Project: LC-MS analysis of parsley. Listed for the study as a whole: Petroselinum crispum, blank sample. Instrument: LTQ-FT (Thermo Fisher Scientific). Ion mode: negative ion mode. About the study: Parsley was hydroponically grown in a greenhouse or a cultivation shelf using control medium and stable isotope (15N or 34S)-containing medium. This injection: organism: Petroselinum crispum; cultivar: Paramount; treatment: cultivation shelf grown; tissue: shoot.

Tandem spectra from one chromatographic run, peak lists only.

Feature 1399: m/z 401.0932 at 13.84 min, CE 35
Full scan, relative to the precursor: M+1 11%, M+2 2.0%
data:
  383.199: 2
  209.112: 100

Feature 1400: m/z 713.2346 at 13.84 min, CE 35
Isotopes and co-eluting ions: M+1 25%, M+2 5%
data:
  503.214: 57
  209.069: 100

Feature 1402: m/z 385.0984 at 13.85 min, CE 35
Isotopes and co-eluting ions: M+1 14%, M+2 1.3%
data:
  209.119: 34
  174.964: 100

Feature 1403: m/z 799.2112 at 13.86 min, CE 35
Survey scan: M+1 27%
data:
  755.025: 12
  677.285: 3
  665.417: 4
  623.136: 3
  588.805: 3
  561.411: 3
  551.192: 4
  505.384: 3
  503.190: 24
  476.342: 3
  457.032: 3
  323.253: 3
  295.138: 100

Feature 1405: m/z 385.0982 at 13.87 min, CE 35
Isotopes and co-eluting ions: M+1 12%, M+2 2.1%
data:
  209.029: 35
  175.035: 100

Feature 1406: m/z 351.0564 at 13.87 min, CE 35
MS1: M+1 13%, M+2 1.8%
data:
  333.196: 3
  235.107: 8
  175.085: 100
  132.885: 6

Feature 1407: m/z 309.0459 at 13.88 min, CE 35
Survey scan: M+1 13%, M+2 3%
data:
  291.154: 8
  290.064: 2
  175.071: 16
  133.001: 100
  114.953: 5

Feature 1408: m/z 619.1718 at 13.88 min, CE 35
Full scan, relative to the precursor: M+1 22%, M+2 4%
data:
  601.321: 28
  587.311: 100
  575.355: 4
  569.305: 5
  543.334: 62
  525.339: 8
  471.237: 31
  453.306: 7
  429.296: 90
  411.253: 9
  393.208: 2
  317.203: 4

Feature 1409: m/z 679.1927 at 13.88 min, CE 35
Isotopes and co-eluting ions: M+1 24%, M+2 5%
data:
  627.313: 74
  503.406: 63
  457.385: 100

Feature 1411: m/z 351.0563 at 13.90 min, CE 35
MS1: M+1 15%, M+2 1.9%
data:
  333.175: 27
  319.003: 21
  309.110: 10
  307.135: 12
  278.093: 6
  268.239: 8
  237.184: 5
  235.145: 21
  223.070: 10
  193.158: 34
  174.978: 100
  150.821: 5
  133.051: 38
  114.851: 14

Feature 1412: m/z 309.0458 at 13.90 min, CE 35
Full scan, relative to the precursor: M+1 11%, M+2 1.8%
data:
  291.128: 3
  290.095: 2
  272.163: 2
  254.106: 2
  175.010: 17
  132.918: 100
  114.914: 6

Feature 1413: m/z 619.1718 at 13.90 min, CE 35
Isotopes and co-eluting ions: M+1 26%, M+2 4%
data:
  601.252: 27
  587.289: 100
  575.329: 5
  569.354: 4
  543.225: 59
  525.345: 10
  471.177: 31
  453.310: 6
  429.215: 94
  411.297: 7
  317.114: 3

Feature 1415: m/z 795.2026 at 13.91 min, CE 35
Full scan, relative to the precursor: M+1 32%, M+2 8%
data:
  777.187: 55
  763.525: 18
  750.700: 20
  735.359: 100
  734.288: 37
  705.382: 41
  699.338: 10
  683.414: 23
  680.393: 12
  675.344: 83
  673.658: 17
  661.207: 39
  615.097: 13
  605.082: 49
  589.300: 10
  473.410: 29
  412.395: 9
  396.292: 18
  323.051: 22
  321.178: 19
  303.049: 28
  288.127: 9
  237.900: 13

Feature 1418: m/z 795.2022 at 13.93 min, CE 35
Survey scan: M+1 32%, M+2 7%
data:
  777.404: 28
  776.220: 10
  765.544: 17
  763.353: 16
  751.732: 43
  750.453: 9
  735.314: 40
  733.352: 46
  723.223: 17
  717.342: 13
  705.207: 79
  679.315: 9
  675.547: 20
  662.694: 44
  661.243: 13
  646.364: 18
  633.301: 19
  618.746: 11
  605.328: 100
  540.387: 6
  472.901: 22
  470.197: 14
  453.064: 5
  443.351: 17
  392.027: 7
  383.240: 52
  338.304: 9
  336.910: 5
  310.160: 42
  296.283: 9

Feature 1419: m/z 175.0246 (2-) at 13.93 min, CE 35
data:
  130.937: 5
  126.951: 2
  114.880: 100
  112.993: 7
  100.892: 4
  84.905: 3
  70.884: 10

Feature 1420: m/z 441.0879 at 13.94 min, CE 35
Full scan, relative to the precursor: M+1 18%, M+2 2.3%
data:
  397.147: 100
  379.258: 100
  349.325: 3
  307.309: 2
  263.195: 3
  262.312: 2
  193.083: 27

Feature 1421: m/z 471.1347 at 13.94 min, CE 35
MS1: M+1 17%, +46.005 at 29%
data:
  452.873: 3
  417.451: 5
  411.315: 30
  397.321: 2
  393.178: 10
  390.967: 2
  341.317: 9
  337.266: 13
  321.298: 4
  308.267: 9
  307.350: 2
  306.172: 4
  295.286: 68
  290.273: 2
  289.203: 3
  273.909: 2
  249.012: 4
  214.969: 2
  174.987: 100

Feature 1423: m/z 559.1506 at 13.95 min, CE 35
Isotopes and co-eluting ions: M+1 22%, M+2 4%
data:
  541.349: 10
  540.441: 11
  529.507: 6
  485.162: 13
  428.140: 27
  383.206: 100
  348.941: 6
  347.090: 36
  295.971: 11
  247.129: 18
  175.108: 22

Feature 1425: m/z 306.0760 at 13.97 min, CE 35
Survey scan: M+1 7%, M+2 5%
data:
  288.143: 64
  272.184: 100
  254.106: 95
  212.997: 2
  210.171: 5
  179.113: 8
  177.082: 10
  159.916: 12
  143.111: 9
  128.001: 8

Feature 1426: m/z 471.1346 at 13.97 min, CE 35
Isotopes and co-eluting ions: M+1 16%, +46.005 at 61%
data:
  453.383: 7
  411.131: 8
  393.306: 2
  383.119: 2
  378.969: 3
  339.229: 6
  337.162: 13
  308.208: 3
  306.299: 4
  295.188: 33
  174.968: 100

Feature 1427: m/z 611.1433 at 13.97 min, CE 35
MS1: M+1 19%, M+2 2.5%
data:
  593.194: 22
  482.201: 36
  338.080: 45
  306.186: 100
  304.151: 13
  288.143: 7
  272.105: 32
  254.129: 14
  210.127: 2
  178.963: 3

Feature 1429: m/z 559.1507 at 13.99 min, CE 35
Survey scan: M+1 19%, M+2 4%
data:
  541.431: 100
  540.411: 14
  479.016: 19
  383.464: 42
  346.976: 29
  345.998: 9
  289.184: 15
  249.261: 60
  247.872: 32

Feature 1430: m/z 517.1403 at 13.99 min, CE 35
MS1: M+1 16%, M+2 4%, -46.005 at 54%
data:
  473.215: 100
  401.076: 23
  266.803: 31

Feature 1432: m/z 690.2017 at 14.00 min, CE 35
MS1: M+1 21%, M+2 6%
data:
  672.182: 42
  656.343: 80
  645.207: 35
  561.333: 84
  439.164: 57
  423.123: 100
  384.774: 99
  376.376: 54
  366.208: 78
  305.914: 54

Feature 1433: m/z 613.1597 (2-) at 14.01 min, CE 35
data:
  595.191: 17
  594.337: 28
  577.098: 2
  553.050: 15
  552.287: 6
  484.157: 32
  483.236: 43
  482.236: 13
  470.924: 3
  456.369: 3
  437.201: 22
  404.737: 2
  403.884: 4
  344.208: 3
  340.072: 33
  339.103: 36
  338.057: 33
  308.096: 31
  307.110: 95
  306.120: 100
  305.155: 6
  304.220: 19
  290.245: 3
  289.167: 4
  288.493: 4
  274.278: 3
  273.155: 31
  272.150: 54
  256.090: 2
  254.987: 7
  254.113: 19
  252.687: 2
  211.265: 3
  210.003: 4
  179.993: 3
  178.960: 3

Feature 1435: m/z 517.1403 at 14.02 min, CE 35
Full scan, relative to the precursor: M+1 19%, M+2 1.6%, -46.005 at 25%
data:
  499.440: 74
  452.886: 64
  429.518: 100
  393.405: 64
  340.928: 35

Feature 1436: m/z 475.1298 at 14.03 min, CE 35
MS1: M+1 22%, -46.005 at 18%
data:
  457.244: 100
  456.346: 52
  440.165: 19
  439.458: 26
  431.714: 77
  395.261: 73
  384.844: 17
  355.235: 60
  343.061: 19
  342.251: 15
  340.036: 20
  339.230: 18
  337.135: 56
  332.220: 9
  330.153: 9
  319.026: 22
  317.163: 14
  299.215: 90
  264.946: 53
  244.167: 32
  241.266: 19
  175.057: 89
  132.837: 21

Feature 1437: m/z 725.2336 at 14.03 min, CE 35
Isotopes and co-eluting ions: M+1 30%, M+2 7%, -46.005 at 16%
data:
  383.258: 100

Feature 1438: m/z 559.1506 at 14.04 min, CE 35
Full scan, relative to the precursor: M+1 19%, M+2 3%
data:
  542.182: 43
  524.247: 28
  516.164: 12
  427.337: 56
  388.377: 100
  384.341: 48
  383.225: 30
  370.394: 47
  352.140: 12
  347.058: 9
  346.157: 92
  174.989: 38

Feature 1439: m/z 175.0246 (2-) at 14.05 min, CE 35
data:
  130.943: 3
  114.959: 100
  112.994: 9
  101.025: 3
  86.976: 2
  85.002: 5
  70.951: 8
  58.888: 2

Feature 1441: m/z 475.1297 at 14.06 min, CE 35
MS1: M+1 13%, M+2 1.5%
data:
  457.331: 100
  456.145: 43
  439.095: 14
  431.185: 15
  429.296: 21
  413.245: 6
  402.375: 5
  387.261: 10
  385.114: 9
  377.167: 2
  373.277: 3
  346.100: 6
  345.158: 22
  342.284: 4
  341.160: 16
  340.186: 5
  339.239: 2
  337.320: 26
  318.038: 6
  306.195: 4
  299.150: 14
  297.369: 6
  294.762: 3
  283.243: 11
  272.153: 4
  254.150: 3
  253.161: 7
  225.144: 3
  217.060: 7
  209.138: 3
  168.130: 3
  132.824: 7

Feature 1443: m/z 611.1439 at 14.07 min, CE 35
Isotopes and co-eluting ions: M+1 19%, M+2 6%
data:
  593.279: 17
  482.183: 27
  383.249: 2
  338.078: 39
  306.153: 100
  304.188: 20
  288.171: 6
  272.168: 34
  254.182: 13
  210.169: 3

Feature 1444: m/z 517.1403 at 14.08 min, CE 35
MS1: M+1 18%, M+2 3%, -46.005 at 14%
data:
  500.244: 100
  457.342: 93
  430.700: 24
  384.439: 54
  383.803: 44
  370.855: 57
  346.343: 51
  343.174: 55
  342.241: 32
  272.117: 62
  225.021: 19

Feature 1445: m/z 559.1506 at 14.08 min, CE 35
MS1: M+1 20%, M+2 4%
data:
  542.615: 12
  541.995: 47
  524.445: 5
  516.374: 8
  512.464: 42
  498.207: 13
  482.147: 4
  450.511: 12
  427.307: 6
  402.259: 6
  388.287: 31
  384.200: 100
  346.270: 3
  316.315: 9
  306.061: 9
  293.338: 7
  218.165: 7

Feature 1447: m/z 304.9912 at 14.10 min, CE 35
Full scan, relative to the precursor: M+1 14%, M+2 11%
data:
  132.942: 100
  114.979: 7

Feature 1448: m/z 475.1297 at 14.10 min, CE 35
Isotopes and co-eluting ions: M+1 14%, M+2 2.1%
data:
  458.293: 3
  389.245: 100
  371.256: 2
  325.108: 5
  291.141: 2

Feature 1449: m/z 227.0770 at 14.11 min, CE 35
data:
  181.037: 100

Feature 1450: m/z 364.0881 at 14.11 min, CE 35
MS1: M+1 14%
data:
  304.051: 10
  187.984: 100
  174.916: 53

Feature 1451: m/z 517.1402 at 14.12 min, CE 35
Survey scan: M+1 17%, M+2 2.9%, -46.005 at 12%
data:
  500.440: 65
  474.403: 3
  473.430: 9
  455.955: 7
  431.511: 29
  394.316: 8
  384.028: 10
  356.156: 10
  346.195: 100
  343.286: 9
  342.034: 5
  245.041: 6

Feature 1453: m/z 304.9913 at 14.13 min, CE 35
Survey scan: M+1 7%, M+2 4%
data:
  132.892: 100
  115.004: 9
